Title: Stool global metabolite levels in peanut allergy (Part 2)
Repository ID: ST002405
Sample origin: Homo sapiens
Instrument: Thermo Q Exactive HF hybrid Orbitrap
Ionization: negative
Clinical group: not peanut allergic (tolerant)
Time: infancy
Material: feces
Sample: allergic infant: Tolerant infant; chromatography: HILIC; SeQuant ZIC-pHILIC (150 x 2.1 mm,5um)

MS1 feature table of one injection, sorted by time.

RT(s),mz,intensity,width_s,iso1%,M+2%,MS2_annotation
329,193.0711,2.9e5,23,-,-,
330,87.0302,6.9e5,8,-,-,
330,127.0757,5.8e5,44,-,-,
330,177.0220,5.0e5,20,7,-,
330,209.0814,3.1e5,27,-,-,
331,122.0237,4.5e6,20,3,-,
331,224.0561,7.7e5,24,10,-,
331,144.0659,7.2e5,32,5,-,
331,224.1036,2.5e5,33,-,-,
335,87.0291,8.2e5,8,-,-,
336,85.0285,6.4e5,14,4,79,
339,204.0662,4.4e6,21,6,-,
340,161.0449,1.6e6,18,3,-,
340,117.0548,4.1e5,35,6,-,
342,87.0589,4.7e5,12,-,-,
343,153.0187,3.0e5,5,-,-,
344,166.0172,5.9e6,17,2,2,
344,277.1191,5.5e5,33,14,-,
347,110.9977,6.2e5,8,4,-,
347,111.0399,5.4e5,4,-,-,
349,174.0766,1.4e6,25,4,-,
349,197.0451,7.5e5,21,10,-,
349,222.0768,3.6e5,25,13,-,
350,111.0190,4.6e7,17,4,-,
350,164.9857,2.1e6,13,2,2,
351,151.0119,2.8e5,17,-,-,
352,111.0402,5.1e5,12,4,14,
353,159.0293,8.9e5,21,-,-,
355,153.0186,1.5e6,16,4,-,
355,158.0453,3.1e5,22,-,-,
356,103.0390,5.7e6,24,2,-,
356,165.0414,1.2e6,16,-,-,
356,112.9846,1.0e6,41,-,-,
356,187.1083,8.3e5,27,6,-,
356,110.9980,4.9e5,9,-,-,
356,191.0556,3.0e5,24,9,-,
358,235.0820,4.2e5,26,-,-,
359,100.9846,6.6e5,44,-,-,
361,84.0080,3.9e5,46,-,-,
361,99.0442,3.4e5,20,-,-,
363,186.0767,2.6e5,28,9,-,
363,184.0610,2.5e5,24,-,-,
364,217.1190,1.3e6,40,-,-,C9H17N2O4-
364,166.0537,2.5e5,66,-,-,
365,73.0395,2.5e5,4,-,-,
368,73.0396,5.9e5,8,-,-,
369,130.0502,3.0e5,15,9,-,
374,73.0395,1.6e6,6,-,-,
375,73.0168,1.4e6,11,-,-,
375,179.0376,2.5e5,20,-,-,
376,73.0171,2.2e6,9,-,-,
378,155.0454,4.6e6,16,3,-,
378,130.0499,2.8e5,12,-,-,
379,230.0883,2.8e5,23,-,-,
381,174.0553,3.4e5,18,-,-,
383,73.0284,2.0e8,21,4,-,
383,218.1031,9.4e6,23,5,1,
383,185.0449,5.6e5,20,7,-,
383,281.0697,3.8e5,18,14,-,
383,147.0654,3.6e5,8,-,-,
383,281.0987,2.9e5,20,-,-,
383,437.2136,2.6e5,17,27,-,
385,73.0170,3.1e6,5,3,-,
385,385.0599,3.4e5,20,17,-,
388,73.0174,2.3e6,6,4,-,
390,125.0001,3.4e5,17,-,-,
390,188.0556,2.9e5,20,6,-,
391,73.0397,2.4e6,6,-,-,
391,206.0453,6.0e5,19,7,-,
391,205.0712,3.5e5,20,-,-,
393,267.1237,3.8e5,35,-,-,
394,73.0173,1.2e6,8,-,-,
395,133.0497,2.0e6,30,3,4,
395,174.0765,2.7e5,23,-,-,
397,147.0656,8.9e5,19,-,-,
397,323.0982,5.5e5,24,11,-,
397,143.0707,3.9e5,20,-,-,
397,119.0342,2.8e5,19,-,-,
399,181.0500,1.4e7,19,8,-,
399,130.0501,1.2e6,17,3,-,
399,476.1256,4.6e5,30,14,6,
399,166.0174,3.9e5,14,-,-,
401,167.0344,1.1e6,16,6,-,
401,175.0243,8.2e5,16,-,-,
402,203.0557,7.9e5,25,-,-,
404,144.0659,9.5e5,20,6,-,
404,191.0192,4.1e5,20,7,-,
409,279.0723,2.8e6,21,7,-,
409,111.0079,3.9e5,24,5,-,
410,413.1304,8.9e6,26,12,2,
410,321.0827,1.6e6,24,10,2,
410,129.0185,3.2e5,17,-,-,
410,104.0424,2.9e5,20,12,17,
413,753.2304,7.5e5,19,27,-,
413,84.0080,4.3e5,44,-,-,
415,103.0390,1.3e7,24,-,-,
416,661.1838,1.7e6,36,22,-,
416,206.0488,2.8e5,21,-,-,
418,164.1084,2.6e5,6,-,-,
420,164.0340,2.6e5,14,10,-,
423,164.0709,3.2e7,19,9,-,
423,160.0608,4.4e6,25,3,-,
423,197.0450,3.2e5,21,11,-,
423,89.0078,2.8e5,8,-,-,
423,89.0381,2.7e5,8,-,-,
424,174.0983,7.9e5,14,-,-,
426,350.1090,6.7e5,29,13,-,
428,164.1094,3.0e5,14,-,-,
429,89.0085,6.4e5,11,-,-,
429,166.0536,2.8e5,36,-,-,
431,135.0305,3.2e5,20,-,-,
431,203.1032,2.9e5,34,-,-,
434,89.0387,8.3e5,17,4,-,
435,135.0655,6.1e5,23,-,-,
437,91.0389,1.5e6,13,-,-,
437,89.0080,8.5e5,18,3,-,
437,165.0220,3.8e5,12,-,-,
440,89.0233,6.0e7,26,4,-,
441,339.2079,4.4e5,34,-,-,
441,151.0393,3.7e5,27,10,-,
442,195.0869,7.3e6,18,5,1,
442,215.1033,2.7e5,139,-,-,
444,89.0082,6.1e5,14,-,-,
444,338.9834,2.8e5,9,19,-,
447,147.0292,7.8e5,17,5,-,
447,89.0387,6.3e5,8,-,-,
447,89.0087,3.2e5,4,-,-,
447,701.1759,2.9e5,38,27,-,
449,339.0934,5.8e7,43,13,2,C12H19O11-
449,165.0221,4.9e5,14,3,-,
450,679.1943,3.8e6,32,21,7,C24H39O22-
450,130.0591,3.7e5,6,-,-,
450,180.0522,3.2e5,17,-,-,
452,361.0752,7.0e5,35,-,-,
452,130.1128,4.7e5,11,-,-,
456,143.0704,5.5e6,24,4,-,
456,130.0595,7.5e5,11,7,-,
458,130.0864,6.5e7,20,7,-,
458,166.0537,3.2e5,45,-,-,
460,137.1037,9.0e5,17,-,-,
461,243.1237,2.4e6,12,7,-,
461,306.1194,3.7e5,12,13,-,
464,146.9653,5.3e5,10,-,-,
464,135.0655,3.5e5,23,-,-,
464,267.0835,2.7e5,12,-,-,
466,204.0873,5.5e5,14,9,-,
466,127.0756,4.3e5,20,-,-,
466,661.1835,4.2e5,15,23,8,
466,201.1128,3.1e5,12,-,-,
466,123.9879,2.5e5,23,-,-,
467,196.0723,1.1e6,9,6,-,
467,116.0344,1.0e6,9,3,-,
468,119.0340,2.1e6,11,1,4,
468,101.0598,3.1e5,33,-,-,
468,201.0877,2.8e5,64,-,-,
470,133.0496,5.2e6,8,3,-,
470,128.0345,1.7e6,9,3,-,
470,161.0450,3.7e5,17,-,-,
470,205.0378,2.9e5,8,-,-,
470,147.0656,2.7e5,9,-,-,
472,139.0504,2.3e7,11,6,-,
472,202.0466,9.9e5,10,6,-,
472,95.0604,3.3e5,8,-,-,
472,155.0092,2.8e5,8,-,-,
472,161.0328,2.5e5,13,-,-,
473,103.0390,1.6e6,10,1,-,
473,149.0449,3.9e5,10,-,-,
475,206.0455,7.2e5,10,-,-,
477,137.0235,3.5e6,11,4,-,
477,202.0716,6.5e5,13,6,-,
478,163.0604,1.9e7,14,5,-,
483,137.1037,1.1e6,14,-,-,
483,237.0977,4.3e5,17,9,-,
487,402.0889,1.0e6,17,10,-,
489,130.1130,6.3e5,20,-,-,
489,361.0752,3.5e5,17,13,-,
489,241.1079,2.7e5,16,11,-,
491,339.0934,3.1e7,17,12,2,
491,229.0352,4.9e6,17,6,1,
491,679.1940,1.6e6,11,23,7,
491,247.0458,8.7e5,14,7,-,
491,126.9042,4.3e5,14,-,-,
491,166.0537,3.1e5,14,-,-,
492,146.0452,1.2e6,13,4,-,
492,335.0621,1.1e6,24,10,-,
492,225.0765,5.2e5,15,16,-,
492,181.0947,3.3e5,11,9,-,
494,181.0501,3.5e7,15,9,-,
494,465.0918,1.2e6,9,15,3,
494,175.0606,2.8e5,20,-,-,
495,148.0429,1.5e7,15,2,3,
495,135.0442,3.6e6,15,-,-,
495,119.0340,3.5e6,12,2,6,
495,154.0570,6.9e5,15,-,-,
495,181.0938,3.3e5,14,9,7,
495,181.0053,3.0e5,9,6,-,
497,145.0613,2.8e5,12,-,-,
498,203.0822,1.2e7,18,9,-,
498,124.9904,7.7e6,12,1,2,
498,159.0768,2.7e6,15,4,-,
